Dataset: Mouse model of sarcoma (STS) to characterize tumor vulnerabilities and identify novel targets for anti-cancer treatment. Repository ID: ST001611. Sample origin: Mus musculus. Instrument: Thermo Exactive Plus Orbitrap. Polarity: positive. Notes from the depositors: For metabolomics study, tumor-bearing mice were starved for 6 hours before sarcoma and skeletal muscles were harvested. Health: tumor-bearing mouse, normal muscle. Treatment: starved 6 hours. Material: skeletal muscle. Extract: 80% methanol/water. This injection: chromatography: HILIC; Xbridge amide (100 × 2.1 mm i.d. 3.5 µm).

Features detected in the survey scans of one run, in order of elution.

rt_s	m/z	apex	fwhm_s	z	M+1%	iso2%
541	710.788	2.1e5	10	-	-	-
541	588.811	2.0e5	13	-	-	-
541	662.792	2.0e5	8	-	-	-
541	598.804	2.0e5	7	1	38	-
541	638.739	1.9e5	14	1	52	-
541	745.769	1.9e5	8	1	66	-
541	182.889	1.8e5	15	-	-	-
541	808.764	1.7e5	7	-	-	-
541	589.750	1.7e5	10	-	-	-
541	744.771	1.6e5	7	-	-	-
541	378.843	1.6e5	10	-	-	-
541	813.725	1.5e5	8	-	-	-
541	794.758	1.5e5	7	1	77	-
541	843.747	1.4e5	8	1	58	-
541	664.790	1.4e5	9	-	-	-
541	697.282	1.4e5	9	-	-	-
541	280.866	1.3e5	14	-	-	-
541	688.726	1.3e5	12	1	25	-
541	588.862	1.3e5	12	-	-	-
541	358.814	1.2e5	17	-	-	-
541	378.927	1.2e5	19	-	-	-
541	74.084	1.2e5	6	-	-	-
541	716.252	1.1e5	6	-	-	-
541	380.840	1.1e5	9	-	-	-
541	883.679	1.0e5	8	-	-	-
541	620.271	1.0e5	6	-	-	-
541	566.814	9.2e4	6	-	-	-
541	752.719	9.1e4	10	-	-	-
541	83.722	8.9e4	10	-	-	-
541	132.211	8.1e4	6	-	-	-
541	80.755	8.0e4	6	-	-	-
541	800.713	7.9e4	10	-	-	-
541	850.696	7.6e4	9	-	-	-
541	784.764	7.6e4	7	-	-	-
541	334.865	7.5e4	22	-	-	-
541	782.765	7.1e4	8	-	-	-
541	156.705	6.6e4	5	-	-	-
541	815.227	6.5e4	10	-	-	-
541	219.893	4.2e4	6	-	-	-
541	418.894	4.1e4	8	-	-	-
541	282.863	4.0e4	16	-	-	-
541	492.883	3.3e4	13	-	-	-
542	617.772	3.8e5	9	-	-	-
542	717.749	3.3e5	8	1	42	-
542	715.749	3.0e5	10	-	-	-
542	669.764	3.0e5	10	-	-	-
542	712.786	2.4e5	7	-	-	-
542	834.693	2.3e5	8	1	70	-
542	446.762	2.0e5	17	-	-	-
542	637.740	1.8e5	9	-	-	-
542	77.927	1.7e5	16	-	-	-
542	793.758	1.5e5	5	-	-	-
542	236.903	1.4e5	14	-	-	-
542	667.263	1.2e5	8	-	-	-
542	418.854	1.2e5	10	-	-	-
542	686.728	1.2e5	14	-	-	-
542	808.803	1.2e5	7	-	-	-
542	572.882	1.1e5	13	-	-	-
542	766.237	1.1e5	7	-	-	-
542	654.743	1.0e5	9	-	-	-
542	652.786	1.0e5	9	-	-	-
542	619.272	1.0e5	8	-	-	-
542	718.250	9.0e4	7	-	-	-
542	770.735	8.9e4	6	-	-	-
542	750.762	8.9e4	8	-	-	-
542	816.226	8.8e4	6	2	119	-
542	166.951	8.7e4	8	-	-	-
542	618.275	7.8e4	10	-	-	-
542	688.229	7.0e4	8	-	-	-
542	138.931	4.4e4	16	-	-	-
542	210.863	3.8e4	7	-	-	-
542	196.903	3.4e4	7	-	-	-
542	590.860	3.4e4	6	-	-	-
542	574.882	3.2e4	7	-	-	-
543	388.861	4.5e5	15	-	-	-
543	373.833	4.2e5	15	-	-	-
543	706.695	2.5e5	17	1	34	89
543	336.872	2.2e5	17	-	-	-
543	136.952	1.7e5	14	-	-	-
543	136.956	1.6e5	8	-	-	-
543	136.930	1.5e5	15	-	-	-
543	390.859	1.5e5	15	-	-	-
543	138.933	1.2e5	17	-	-	-
543	236.906	1.2e5	14	-	-	-
543	489.839	9.9e4	9	-	-	-
543	474.907	9.8e4	16	-	-	-
543	415.901	9.5e4	13	-	-	-
543	554.808	8.5e4	16	-	-	-
543	456.831	8.3e4	19	-	-	-
543	332.827	8.0e4	9	-	-	-
543	534.825	7.4e4	13	-	-	-
543	458.790	5.3e4	13	-	-	-
544	136.948	3.3e5	13	-	-	-
544	136.923	1.6e5	13	-	-	-
544	768.710	1.1e5	6	-	-	-
544	590.751	1.0e5	7	-	-	-
544	184.886	8.9e4	10	-	-	-
544	234.878	8.7e4	10	-	-	-
544	448.760	7.9e4	12	-	-	-
544	178.865	7.2e4	6	-	-	-
